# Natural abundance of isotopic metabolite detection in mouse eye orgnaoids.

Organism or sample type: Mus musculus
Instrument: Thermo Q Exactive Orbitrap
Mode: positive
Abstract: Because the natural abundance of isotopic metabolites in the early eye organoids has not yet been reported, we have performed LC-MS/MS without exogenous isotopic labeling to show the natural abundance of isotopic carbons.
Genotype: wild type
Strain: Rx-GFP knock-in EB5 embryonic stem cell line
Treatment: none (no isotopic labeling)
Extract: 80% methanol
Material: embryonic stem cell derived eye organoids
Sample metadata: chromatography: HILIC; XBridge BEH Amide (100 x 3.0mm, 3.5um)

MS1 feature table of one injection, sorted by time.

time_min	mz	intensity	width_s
9.28	104.113	1.3e5	31
9.28	116.108	9.2e4	33
9.28	190.153	7.3e4	39
9.28	202.107	4.9e4	16
9.31	170.112	1.6e5	210
9.31	206.966	1.5e5	13
9.31	207.061	8.7e4	106
9.31	114.070	8.4e4	38
9.31	75.063	6.4e4	13
9.31	121.087	6.1e4	33
9.31	170.137	6.0e4	13
9.31	208.025	5.3e4	13
9.34	190.992	2.4e5	15
9.34	144.927	8.2e4	28
9.34	251.051	7.6e4	8
9.36	186.995	8.9e4	31
9.39	215.139	5.8e5	26
9.39	104.111	3.5e5	18
9.39	120.966	2.7e5	41
9.39	104.111	1.4e5	34
9.39	233.168	7.0e4	21
9.39	162.105	6.8e4	31
9.42	112.896	3.2e5	8
9.42	206.027	3.1e5	52
9.42	96.922	2.9e5	8
9.42	194.117	2.4e5	36
9.42	197.128	1.6e5	280
9.42	151.115	1.3e5	26
9.42	198.094	1.0e5	100
9.42	262.977	9.7e4	38
9.42	150.977	9.1e4	46
9.42	178.108	8.9e4	57
9.42	144.982	8.8e4	15
9.42	152.070	8.5e4	69
9.42	154.106	8.4e4	69
9.42	204.169	8.3e4	21
9.42	132.111	7.4e4	15
9.42	131.108	7.4e4	56
9.42	307.062	6.9e4	31
9.42	304.150	6.8e4	23
